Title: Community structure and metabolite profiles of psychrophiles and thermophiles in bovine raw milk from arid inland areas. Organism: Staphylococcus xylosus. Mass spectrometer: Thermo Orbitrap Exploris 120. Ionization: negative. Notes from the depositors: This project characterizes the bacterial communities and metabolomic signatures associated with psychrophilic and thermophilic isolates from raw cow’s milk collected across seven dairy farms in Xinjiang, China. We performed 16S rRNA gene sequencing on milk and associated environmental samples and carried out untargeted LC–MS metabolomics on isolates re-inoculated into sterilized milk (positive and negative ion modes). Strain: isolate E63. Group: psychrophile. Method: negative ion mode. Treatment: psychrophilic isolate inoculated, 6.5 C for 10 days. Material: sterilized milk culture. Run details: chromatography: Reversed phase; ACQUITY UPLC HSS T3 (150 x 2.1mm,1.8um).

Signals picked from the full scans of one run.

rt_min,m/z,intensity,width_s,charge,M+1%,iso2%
6.13,653.070,1.8e5,5,1,33,-
6.13,278.221,4.5e4,13,-,-,-
6.13,325.019,4.5e4,26,-,-,-
6.13,293.213,4.2e4,8,-,-,-
6.13,930.610,4.0e4,17,-,-,-
6.14,346.260,1.8e5,3,-,-,-
6.14,591.465,1.5e5,35,-,-,-
6.14,698.159,9.8e4,2,1,53,-
6.14,849.599,6.9e4,24,1,44,-
6.14,781.095,6.0e4,5,-,-,-
6.14,501.056,5.3e4,2,-,-,-
6.14,867.073,5.1e4,3,-,-,-
6.14,753.099,4.9e4,4,-,-,-
6.14,821.633,4.1e4,9,-,-,-
6.14,124.041,3.4e4,2,-,-,-
6.14,463.311,3.0e4,3,-,-,-
6.14,597.159,2.9e4,3,-,-,-
6.14,675.494,2.5e4,3,-,-,-
6.14,307.265,1.8e5,10,1,26,-
6.14,467.126,1.1e5,32,-,-,-
6.14,573.107,5.9e4,4,-,-,-
6.14,237.093,5.1e4,13,-,-,-
6.14,244.986,4.1e4,25,-,-,-
6.14,519.177,3.9e4,4,-,-,-
6.14,657.193,3.9e4,2,-,-,-
6.14,741.544,3.5e4,5,-,-,-
6.14,367.230,2.7e4,3,-,-,-
6.15,259.077,6.1e4,8,-,-,-
6.15,522.067,4.5e4,4,-,-,-
6.15,487.344,4.2e4,2,-,-,-
6.15,729.545,4.0e4,6,-,-,-
6.15,769.115,3.3e4,5,-,-,-
6.15,319.228,5.3e4,3,-,-,-
6.15,725.070,4.5e4,12,-,-,-
6.15,648.470,4.2e4,4,-,-,-
6.15,214.860,4.0e4,6,-,-,-
6.15,608.427,3.8e4,5,-,-,-
6.15,257.070,3.2e4,3,-,-,-
6.16,845.680,1.2e5,34,-,-,-
6.16,901.534,6.9e4,4,-,-,-
6.16,960.186,4.9e4,1,-,-,-
6.16,323.154,2.9e4,2,-,-,-
6.16,550.112,9.8e4,2,-,-,-
6.16,899.469,8.6e4,2,1,69,-
6.16,616.144,5.3e4,14,-,-,-
6.16,827.398,4.7e4,2,-,-,-
6.16,903.531,4.6e4,4,-,-,-
6.16,523.093,4.4e4,3,-,-,-
6.16,699.499,3.9e4,7,-,-,-
6.17,882.479,1.4e5,3,1,58,-
6.17,349.055,1.3e5,3,-,-,-
6.17,815.565,6.0e4,10,-,-,-
6.17,493.340,4.1e4,3,-,-,-
6.17,922.694,3.3e4,2,-,-,-
6.17,611.163,3.3e4,2,-,-,-
6.17,474.880,1.6e5,2,-,-,-
6.17,299.044,1.5e5,3,-,-,-
6.17,428.874,1.1e5,3,-,-,-
6.17,430.871,9.7e4,3,-,-,-
6.17,317.072,8.2e4,3,-,-,-
6.17,472.883,7.9e4,3,-,-,-
6.17,426.877,6.9e4,3,-,-,-
6.17,478.874,6.6e4,2,-,-,-
6.17,743.166,5.8e4,2,-,-,-
6.17,347.055,5.4e4,2,-,-,-
6.17,411.385,4.8e4,7,-,-,-
6.17,432.868,4.8e4,1,-,-,-
6.17,351.052,4.6e4,2,-,-,-
6.17,544.281,4.5e4,11,-,-,-
6.17,171.103,4.3e4,7,-,-,-
6.17,746.637,4.2e4,14,-,-,-
6.17,657.122,3.7e4,3,-,-,-
6.17,638.289,3.0e4,2,-,-,-
6.18,476.877,1.2e5,2,-,-,-
6.18,318.905,6.7e4,2,-,-,-
6.18,848.149,6.2e4,3,-,-,-
6.18,315.058,5.7e4,3,-,-,-
6.18,697.482,5.1e4,14,-,-,-
6.18,821.131,4.9e4,3,-,-,-
6.18,855.598,4.8e4,7,-,-,-
6.18,811.340,4.1e4,3,-,-,-
6.18,744.556,3.2e4,2,-,-,-
6.18,846.681,8.5e4,14,-,-,-
6.18,370.203,7.9e4,2,-,-,-
6.18,857.620,4.3e4,15,-,-,-
6.18,381.338,3.8e4,5,-,-,-
6.18,138.890,3.4e4,2,-,-,-
6.19,931.085,5.4e4,3,-,-,-
6.19,423.422,5.0e4,6,-,-,-
6.19,414.233,4.2e4,6,-,-,-
6.19,140.986,3.9e4,5,-,-,-
6.19,589.285,3.2e4,2,-,-,-
6.19,697.447,2.5e4,2,-,-,-
6.19,762.172,8.5e4,3,-,-,-
6.19,692.137,6.8e4,10,-,-,-
6.19,401.148,3.6e4,3,-,-,-
6.19,182.046,3.6e4,2,-,-,-
6.19,455.271,3.3e4,8,-,-,-
6.20,520.068,1.7e5,59,-,-,-
6.20,745.078,9.8e4,4,1,41,-
6.20,713.132,8.5e4,3,-,-,-
6.20,503.100,8.1e4,26,-,-,-
6.20,179.056,7.3e4,23,-,-,-
6.20,182.989,4.7e4,7,-,-,-
6.20,399.276,4.3e4,2,-,-,-
6.20,461.364,5.5e4,5,-,-,-
6.20,753.541,4.2e4,4,-,-,-
6.20,142.929,4.1e4,17,-,-,-
6.20,731.167,8.3e4,5,-,-,-
6.20,788.546,7.2e4,26,-,-,-
6.20,607.423,7.1e4,21,-,-,-
6.20,319.228,6.5e4,3,-,-,-
6.20,850.602,3.8e4,3,-,-,-
6.21,653.429,6.7e4,7,-,-,-
6.21,377.242,6.1e4,10,-,-,-
6.21,299.260,4.7e4,28,-,-,-
6.21,256.073,4.3e4,3,-,-,-
6.21,155.994,4.1e4,2,-,-,-
6.21,541.075,3.5e4,3,-,-,-
6.21,807.178,4.4e4,3,-,-,-
6.22,521.066,1.1e5,54,-,-,-
6.22,323.154,5.1e4,3,-,-,-
6.22,270.252,4.5e4,3,-,-,-
6.22,821.634,4.0e4,3,-,-,-
6.22,473.244,3.5e4,2,-,-,-
6.22,236.106,3.1e4,3,-,-,-
6.22,250.136,1.4e5,2,-,-,-
6.22,285.112,1.3e5,2,-,-,-
6.22,587.103,1.1e5,1,-,-,-
6.22,803.566,8.1e4,10,-,-,-
6.22,912.164,8.0e4,3,-,-,-
6.22,264.125,5.5e4,2,-,-,-
6.22,138.890,4.4e4,1,-,-,-
6.23,795.179,1.1e5,5,-,-,-
6.23,669.063,1.0e5,1,-,-,-
6.23,155.866,9.9e4,41,-,-,-
6.23,590.124,6.5e4,25,-,-,-
6.23,816.575,5.4e4,19,-,-,-
6.23,533.229,5.4e4,18,-,-,-
6.23,529.318,4.9e4,3,-,-,-
6.23,641.093,4.9e4,9,-,-,-
6.23,384.357,4.7e4,5,-,-,-
6.23,740.525,4.4e4,15,-,-,-
6.23,930.610,3.9e4,2,-,-,-
6.23,713.484,3.8e4,2,-,-,-
6.23,563.068,3.7e4,2,-,-,-
6.23,100.936,3.7e4,2,-,-,-
6.23,403.307,9.8e4,9,-,-,-
6.23,136.863,5.4e4,32,-,-,-
6.23,390.241,4.8e4,2,-,-,-
6.24,826.185,1.1e5,1,-,-,-
6.24,200.028,5.6e4,1,-,-,-
6.24,929.548,4.6e4,16,-,-,-
6.24,885.145,4.3e4,3,-,-,-
6.24,679.154,4.3e4,3,-,-,-
6.24,901.535,1.3e5,2,1,66,55
6.24,313.239,8.2e4,7,-,-,-
6.24,391.217,5.9e4,14,-,-,-
6.24,665.103,5.1e4,22,-,-,-
6.24,417.214,4.8e4,2,-,-,-
6.24,244.986,4.6e4,4,-,-,-
6.24,369.174,4.4e4,3,-,-,-
6.24,161.936,4.4e4,25,-,-,-
6.24,857.620,4.3e4,6,-,-,-
6.24,704.138,3.9e4,1,-,-,-
6.25,727.158,1.9e5,4,-,-,-
6.25,726.438,9.5e4,2,1,67,-
6.25,509.171,6.0e4,11,-,-,-
6.25,533.316,4.4e4,6,-,-,-
6.25,453.114,4.1e4,2,-,-,-
6.25,638.289,3.2e4,3,-,-,-
6.25,698.159,3.1e4,2,-,-,-
6.25,309.154,1.2e5,2,-,-,-
6.25,539.076,1.1e5,19,-,-,-
6.25,473.284,1.1e5,2,-,-,-
6.25,100.961,4.5e4,5,-,-,-
6.25,369.144,4.3e4,11,-,-,-
6.25,339.200,3.9e4,4,-,-,-
6.25,399.276,3.7e4,2,-,-,-
6.25,813.339,3.6e4,2,-,-,-
6.26,501.360,1.7e5,7,-,-,-
6.26,779.566,5.5e4,4,-,-,-
6.26,614.305,5.1e4,17,-,-,-
6.26,619.276,5.1e4,11,-,-,-
6.26,690.584,4.5e4,6,-,-,-
6.26,675.393,3.7e4,6,-,-,-
6.27,525.095,1.9e5,40,-,-,-
6.27,531.334,1.2e5,3,-,-,-
6.27,545.639,1.0e5,2,-,-,-
6.27,437.268,6.5e4,5,-,-,-
6.27,439.417,5.1e4,13,-,-,-
6.27,581.034,4.8e4,7,-,-,-
6.27,875.672,4.8e4,3,-,-,-
6.27,489.278,1.7e5,2,1,37,-
6.27,581.316,7.2e4,3,-,-,-
6.27,231.082,5.7e4,6,-,-,-
6.27,138.020,4.4e4,4,-,-,-
6.28,653.116,7.3e4,2,-,-,-
6.28,491.179,7.0e4,1,-,-,-
6.28,573.131,6.7e4,3,-,-,-
